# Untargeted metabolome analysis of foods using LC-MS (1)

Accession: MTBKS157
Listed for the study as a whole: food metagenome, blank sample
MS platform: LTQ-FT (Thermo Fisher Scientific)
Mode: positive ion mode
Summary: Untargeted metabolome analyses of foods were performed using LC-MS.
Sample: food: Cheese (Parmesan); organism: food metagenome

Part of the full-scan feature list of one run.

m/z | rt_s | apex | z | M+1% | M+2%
773.064 | 2258 | 1.2e6 | 2 | 141 | -
687.837 | 2258 | 1.0e6 | - | - | -
687.279 | 2258 | 9.9e5 | - | - | -
687.614 | 2263 | 2.3e6 | - | - | -
618.953 | 2263 | 1.3e6 | - | - | -
618.853 | 2263 | 1.3e6 | - | - | -
618.753 | 2263 | 1.2e6 | - | - | -
619.054 | 2263 | 9.5e5 | - | - | -
745.284 | 2277 | 1.8e6 | - | - | -
745.427 | 2277 | 1.6e6 | - | - | -
652.124 | 2277 | 1.2e6 | - | - | -
869.162 | 2277 | 1.1e6 | 3 | 104 | -
652.248 | 2277 | 1.1e6 | - | - | -
745.570 | 2277 | 1.0e6 | - | - | -
768.439 | 2282 | 1.3e6 | - | - | -
688.993 | 2282 | 1.1e6 | - | - | -
768.338 | 2282 | 1.0e6 | - | - | -
691.597 | 2282 | 9.7e5 | - | - | -
765.550 | 2286 | 1.8e6 | - | - | -
765.442 | 2286 | 1.6e6 | - | - | -
689.196 | 2286 | 1.4e6 | - | - | -
765.332 | 2286 | 1.4e6 | 3 | 123 | -
689.097 | 2286 | 1.3e6 | - | - | -
744.673 | 2286 | 1.2e6 | - | - | -
626.541 | 2286 | 9.5e5 | - | - | -
583.843 | 2291 | 1.0e7 | 2 | 40 | -
583.592 | 2291 | 7.0e6 | 2 | 116 | -
467.275 | 2291 | 4.5e6 | - | - | -
467.475 | 2291 | 3.4e6 | - | - | -
777.786 | 2291 | 3.4e6 | 3 | 137 | -
467.074 | 2291 | 3.1e6 | - | - | -
643.624 | 2291 | 2.5e6 | - | - | -
467.676 | 2291 | 1.8e6 | - | - | -
377.146 | 2291 | 1.4e6 | 1 | 14 | -
1166.682 | 2291 | 1.4e6 | - | - | -
673.271 | 2291 | 1.2e6 | - | - | -
865.347 | 2291 | 1.1e6 | - | - | -
757.304 | 2291 | 1.1e6 | - | - | -
757.429 | 2291 | 1.1e6 | - | - | -
865.486 | 2291 | 1.1e6 | - | - | -
673.161 | 2291 | 9.9e5 | 3 | 80 | -
857.832 | 2291 | 9.8e5 | - | - | -
643.373 | 2295 | 1.7e6 | 2 | 116 | -
515.100 | 2295 | 1.5e6 | - | - | -
757.177 | 2295 | 9.7e5 | 2 | 54 | -
668.399 | 2300 | 1.6e6 | 1 | 43 | -
666.080 | 2300 | 9.5e5 | - | - | -
726.986 | 2304 | 3.7e6 | - | - | -
847.816 | 2304 | 3.0e6 | 3 | 81 | -
726.841 | 2304 | 2.8e6 | - | - | -
727.127 | 2304 | 2.8e6 | - | - | -
832.466 | 2304 | 2.2e6 | - | - | -
726.699 | 2304 | 2.2e6 | - | - | -
832.604 | 2304 | 2.2e6 | - | - | -
847.648 | 2304 | 2.1e6 | 3 | 122 | -
636.237 | 2304 | 1.8e6 | - | - | -
727.270 | 2304 | 1.7e6 | - | - | -
740.090 | 2304 | 1.7e6 | - | - | -
636.112 | 2304 | 1.6e6 | - | - | -
739.978 | 2304 | 1.5e6 | - | - | -
1017.184 | 2304 | 1.4e6 | - | - | -
636.363 | 2304 | 1.4e6 | - | - | -
739.864 | 2304 | 1.3e6 | 3 | 108 | -
666.181 | 2304 | 1.2e6 | - | - | -
1017.573 | 2304 | 1.2e6 | - | - | -
742.324 | 2313 | 9.4e6 | - | - | -
675.026 | 2313 | 4.8e6 | - | - | -
674.662 | 2313 | 4.1e6 | - | - | -
675.116 | 2313 | 4.0e6 | - | - | -
618.606 | 2313 | 3.7e6 | 3 | 58 | -
618.523 | 2313 | 2.3e6 | 3 | 136 | -
696.844 | 2313 | 2.1e6 | - | - | -
696.933 | 2313 | 1.7e6 | - | - | -
571.254 | 2313 | 1.7e6 | - | - | -
582.631 | 2313 | 1.5e6 | 2 | 49 | -
571.407 | 2313 | 1.4e6 | - | - | -
571.331 | 2313 | 1.3e6 | - | - | -
675.298 | 2313 | 1.2e6 | - | - | -
647.810 | 2313 | 1.2e6 | - | - | -
742.227 | 2318 | 8.9e6 | - | - | -
742.132 | 2318 | 8.9e6 | - | - | -
674.753 | 2318 | 6.0e6 | - | - | -
618.691 | 2318 | 4.5e6 | - | - | -
618.774 | 2318 | 4.4e6 | - | - | -
674.570 | 2318 | 2.4e6 | - | - | -
571.099 | 2318 | 2.4e6 | - | - | -
675.207 | 2318 | 2.3e6 | - | - | -
571.176 | 2318 | 1.9e6 | - | - | -
728.661 | 2318 | 1.4e6 | - | - | -
571.022 | 2318 | 1.4e6 | - | - | -
619.024 | 2318 | 1.1e6 | - | - | -
674.845 | 2322 | 6.0e6 | - | - | -
742.042 | 2322 | 5.8e6 | - | - | -
674.935 | 2322 | 5.6e6 | - | - | -
231.113 | 2322 | 5.4e6 | 1 | 14 | -
728.534 | 2322 | 1.2e6 | - | - | -
725.747 | 2331 | 1.3e6 | - | - | -
719.314 | 2335 | 1.2e7 | - | - | -
719.215 | 2335 | 1.1e7 | - | - | -
654.013 | 2335 | 8.9e6 | - | - | -
719.513 | 2335 | 8.8e6 | - | - | -
653.921 | 2335 | 8.7e6 | - | - | -
653.829 | 2335 | 4.1e6 | - | - | -
719.713 | 2335 | 3.0e6 | - | - | -
654.377 | 2335 | 2.5e6 | - | - | -
719.807 | 2335 | 1.7e6 | - | - | -
553.627 | 2335 | 1.3e6 | - | - | -
816.461 | 2335 | 1.2e6 | - | - | -
553.781 | 2335 | 1.1e6 | - | - | -
599.930 | 2335 | 1.0e6 | - | - | -
816.217 | 2335 | 9.6e5 | - | - | -
1027.153 | 2339 | 1.7e7 | - | - | -
799.125 | 2339 | 1.5e7 | - | - | -
767.101 | 2339 | 1.0e7 | - | - | -
719.413 | 2339 | 9.9e6 | - | - | -
719.117 | 2339 | 7.1e6 | 2 | 70 | -
767.436 | 2339 | 7.0e6 | - | - | -
654.104 | 2339 | 6.3e6 | - | - | -
654.195 | 2339 | 5.4e6 | - | - | -
657.515 | 2339 | 5.1e6 | - | - | -
920.522 | 2339 | 4.4e6 | - | - | -
599.511 | 2339 | 4.1e6 | - | - | -
599.595 | 2339 | 4.0e6 | - | - | -
920.122 | 2339 | 3.9e6 | 1 | 27 | -
719.021 | 2339 | 3.8e6 | - | - | -
654.286 | 2339 | 3.4e6 | - | - | -
920.723 | 2339 | 3.4e6 | - | - | -
599.679 | 2339 | 3.3e6 | - | - | -
575.578 | 2339 | 3.1e6 | - | - | -
575.703 | 2339 | 2.9e6 | - | - | -
599.428 | 2339 | 2.5e6 | 3 | 149 | -
653.735 | 2339 | 2.1e6 | - | - | -
575.452 | 2339 | 2.1e6 | 2 | 72 | -
658.231 | 2339 | 2.0e6 | - | - | -
920.924 | 2339 | 2.0e6 | - | - | -
657.373 | 2339 | 2.0e6 | - | - | -
599.846 | 2339 | 1.9e6 | - | - | -
1150.153 | 2339 | 1.8e6 | - | - | -
553.550 | 2339 | 1.8e6 | - | - | -
919.920 | 2339 | 1.5e6 | - | - | -
553.397 | 2339 | 1.4e6 | - | - | -
553.474 | 2339 | 1.4e6 | - | - | -
553.704 | 2339 | 1.2e6 | - | - | -
654.469 | 2339 | 9.5e5 | - | - | -
657.659 | 2344 | 7.3e6 | - | - | -
657.801 | 2344 | 7.2e6 | - | - | -
766.933 | 2344 | 6.8e6 | 3 | 132 | -
657.945 | 2344 | 4.8e6 | - | - | -
920.321 | 2344 | 4.7e6 | - | - | -
658.088 | 2344 | 3.2e6 | - | - | -
766.766 | 2344 | 2.9e6 | - | - | -
575.828 | 2344 | 2.4e6 | - | - | -
699.896 | 2344 | 1.5e6 | - | - | -
599.345 | 2344 | 1.3e6 | - | - | -
730.413 | 2348 | 9.9e5 | - | - | -
900.230 | 2357 | 1.4e6 | - | - | -
787.696 | 2357 | 1.1e6 | - | - | -
231.113 | 2362 | 1.7e6 | 1 | 12 | -
784.892 | 2366 | 1.2e7 | - | - | -
785.106 | 2366 | 9.2e6 | - | - | -
706.604 | 2366 | 7.2e6 | - | - | -
642.460 | 2366 | 5.7e6 | - | - | -
642.368 | 2366 | 5.6e6 | - | - | -
642.276 | 2366 | 5.3e6 | - | - | -
642.550 | 2366 | 3.9e6 | - | - | -
706.204 | 2366 | 3.2e6 | - | - | -
642.185 | 2366 | 3.2e6 | - | - | -
589.005 | 2366 | 2.5e6 | - | - | -
706.903 | 2366 | 2.3e6 | - | - | -
642.642 | 2366 | 2.2e6 | - | - | -
642.094 | 2366 | 2.1e6 | - | - | -
543.697 | 2366 | 1.1e6 | - | - | -
543.850 | 2366 | 9.9e5 | - | - | -
706.104 | 2366 | 9.5e5 | 1 | 53 | -
784.996 | 2370 | 1.1e7 | - | - | -
784.788 | 2370 | 1.1e7 | - | - | -
706.505 | 2370 | 8.8e6 | - | - | -
706.403 | 2370 | 8.4e6 | - | - | -
706.303 | 2370 | 6.6e6 | 2 | 55 | -
706.705 | 2370 | 5.9e6 | - | - | -
588.921 | 2370 | 3.0e6 | - | - | -
588.837 | 2370 | 2.6e6 | - | - | -
588.754 | 2370 | 2.1e6 | 3 | 81 | -
642.733 | 2370 | 1.5e6 | - | - | -
707.005 | 2370 | 1.3e6 | - | - | -
542.141 | 2374 | 1.0e6 | - | - | -
697.232 | 2383 | 4.4e7 | - | - | -
697.065 | 2383 | 3.5e7 | 3 | 104 | -
697.566 | 2383 | 2.6e7 | - | - | -
597.771 | 2383 | 2.2e7 | - | - | -
836.478 | 2383 | 2.1e7 | 1 | 8 | -
597.914 | 2383 | 1.9e7 | - | - | -
836.678 | 2383 | 1.9e7 | - | - | -
597.628 | 2383 | 1.7e7 | - | - | -
836.277 | 2383 | 1.7e7 | - | - | -
696.898 | 2383 | 1.4e7 | 1 | 47 | -
598.057 | 2383 | 1.4e7 | - | - | -
836.878 | 2383 | 1.3e7 | - | - | -
659.342 | 2383 | 1.1e7 | 1 | 37 | 10
854.224 | 2383 | 9.9e6 | - | - | -
